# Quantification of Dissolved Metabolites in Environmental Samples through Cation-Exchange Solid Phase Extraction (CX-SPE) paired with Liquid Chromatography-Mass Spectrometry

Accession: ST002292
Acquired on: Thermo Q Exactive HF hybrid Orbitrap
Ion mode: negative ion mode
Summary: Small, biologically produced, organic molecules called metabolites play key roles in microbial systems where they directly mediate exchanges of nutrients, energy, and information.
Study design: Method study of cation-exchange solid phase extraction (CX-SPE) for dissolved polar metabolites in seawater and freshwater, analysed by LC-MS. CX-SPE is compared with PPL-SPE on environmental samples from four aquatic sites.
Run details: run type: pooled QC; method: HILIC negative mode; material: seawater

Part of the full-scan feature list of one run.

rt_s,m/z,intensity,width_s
593,78.973,5.4e4,39
593,61.027,5.3e4,27
593,95.984,4.2e4,7
595,141.001,9.6e4,30
598,215.010,5.1e4,53
598,537.214,4.0e4,39
599,167.053,1.0e5,27
600,136.936,7.9e4,112
601,162.078,1.0e5,22
601,125.899,8.5e4,18
601,242.105,7.4e4,12
601,69.008,7.3e4,37
601,211.074,5.1e4,8
601,132.020,5.1e4,5
601,180.078,4.7e4,27
601,84.044,4.7e4,15
601,121.059,4.3e4,22
601,156.951,3.9e4,9
601,172.071,3.8e4,8
602,122.035,2.9e5,16
602,160.062,8.6e4,7
602,79.029,4.6e4,28
602,136.862,4.2e4,15
603,239.115,1.3e5,12
608,61.996,2.8e5,9
609,176.994,2.2e5,13
609,272.019,1.6e5,105
609,289.070,6.1e4,10
609,108.032,3.7e4,11
609,176.046,3.6e4,17
610,253.093,1.6e5,9
610,118.050,1.5e5,11
611,61.002,1.9e5,10
612,61.017,1.5e5,15
612,61.027,6.4e4,58
612,78.973,5.0e4,17
612,125.071,4.5e4,8
613,210.004,1.1e5,7
613,61.017,7.0e4,9
613,61.036,6.8e4,24
613,207.030,5.4e4,11
613,108.995,4.2e4,45
613,288.059,3.7e4,26
614,92.050,1.3e5,47
614,311.903,3.8e4,24
615,203.056,5.3e4,15
615,417.977,4.4e4,19
615,240.089,3.7e4,8
616,117.018,1.2e5,9
617,121.029,2.7e5,81
617,344.041,1.1e5,10
617,156.066,3.6e4,27
619,177.981,1.2e5,12
619,125.899,8.2e4,59
620,78.966,2.2e5,48
620,61.004,4.8e4,21
620,339.121,3.7e4,6
621,268.902,4.9e4,61
621,179.997,4.5e4,11
622,79.029,4.9e4,11
622,130.028,4.3e4,14
623,167.053,8.4e4,31
624,98.966,4.1e4,85
626,61.001,2.4e5,9
626,84.044,4.4e4,15
626,241.085,4.2e4,34
626,219.089,3.6e4,12
628,94.962,6.1e4,48
629,221.024,9.4e4,8
629,125.899,8.3e4,15
629,88.039,3.6e4,16
631,116.928,2.4e5,5
631,194.906,1.7e5,6
631,231.088,3.8e4,14
632,135.067,1.3e5,9
632,161.083,1.1e5,9
632,135.056,1.0e5,9
632,151.062,8.8e4,8
632,228.089,8.4e4,11
632,141.001,8.3e4,12
632,84.019,7.8e4,8
632,226.011,7.4e4,12
632,129.030,6.4e4,11
632,76.987,6.3e4,22
632,123.067,5.5e4,7
632,94.040,4.7e4,8
632,149.035,4.0e4,16
632,170.046,3.9e4,69
632,218.105,3.8e4,11
632,135.019,3.8e4,25
632,126.030,3.7e4,24
632,160.070,3.7e4,10
633,95.024,3.2e5,8
633,108.019,2.3e5,6
633,161.046,1.4e5,10
633,69.008,1.3e5,6
633,134.072,1.3e5,8
633,67.029,1.2e5,9
633,164.046,9.7e4,7
633,165.078,9.7e4,8
633,94.004,9.7e4,16
633,76.003,9.1e4,6
633,98.035,8.4e4,8
633,104.024,8.2e4,7
633,135.030,7.0e4,13
633,79.029,6.5e4,11
633,199.062,6.3e4,12
633,176.057,5.0e4,10
633,115.014,5.0e4,27
633,137.046,4.7e4,9
633,172.071,4.7e4,8
633,93.045,4.6e4,5
633,201.089,4.6e4,7
633,97.003,4.5e4,28
633,93.017,4.3e4,64
633,130.022,4.1e4,11
633,137.054,4.0e4,4
633,251.106,4.0e4,13
633,257.116,3.7e4,18
633,218.068,3.7e4,16
634,212.134,5.7e4,20
635,90.009,2.8e5,9
635,198.079,2.1e5,13
635,121.040,2.0e5,8
635,190.073,1.9e5,8
635,160.051,1.6e5,8
635,89.014,1.6e5,8
635,119.061,1.5e5,6
635,210.079,1.3e5,9
635,183.067,1.2e5,8
635,185.083,1.2e5,9
635,119.024,1.2e5,8
635,162.078,1.1e5,7
635,156.056,9.8e4,11
635,226.073,5.8e4,9
635,117.045,5.7e4,9
635,158.055,5.5e4,11
635,223.074,5.5e4,5
635,199.074,5.4e4,21
635,180.077,5.3e4,10
635,149.054,4.9e4,10
635,182.047,4.6e4,27
635,197.083,4.5e4,26
635,176.046,4.4e4,37
635,232.084,4.3e4,30
635,219.089,4.2e4,10
635,74.961,4.1e4,18
635,137.071,3.9e4,9
636,61.996,2.7e5,13
636,128.034,5.5e4,35
637,162.030,6.3e4,11
637,212.017,5.6e4,137
637,82.960,3.9e4,28
638,61.001,2.7e5,4
638,154.062,1.4e5,24
638,94.963,6.0e4,100
640,91.021,8.4e4,364
640,155.059,7.0e4,19
640,146.024,6.1e4,136
642,312.012,1.3e5,157
643,364.890,4.1e4,88
644,153.981,4.1e4,8
645,61.010,3.8e4,12
646,119.061,8.5e4,13
646,377.984,7.8e4,215
647,233.924,1.5e5,96
647,212.132,6.3e4,157
648,114.935,1.2e5,24
648,164.035,4.8e4,89
649,158.035,6.3e4,44
649,159.030,4.8e4,15
650,288.121,1.1e5,15
650,101.980,4.0e4,10
651,94.996,6.2e4,115
651,61.027,5.7e4,45
651,155.009,5.4e4,10
652,61.996,2.8e5,6
654,61.017,1.3e5,10
654,143.034,8.6e4,23
654,61.011,4.3e4,14
655,91.058,8.4e4,12
656,131.045,6.6e4,6
657,78.966,2.3e5,141
657,61.002,1.8e5,8
657,138.019,1.7e5,81
657,114.935,1.2e5,13
658,71.013,2.0e5,18
658,130.050,9.6e4,14
658,128.034,5.7e4,13
659,78.973,4.7e4,133
660,234.922,1.0e5,136
660,254.698,6.5e4,11
660,212.020,5.1e4,21
660,99.044,4.7e4,48
660,199.007,4.5e4,31
662,61.996,2.8e5,11
663,61.009,4.2e4,27
664,403.557,4.7e4,22
665,173.046,1.8e5,29
665,90.970,1.1e5,72
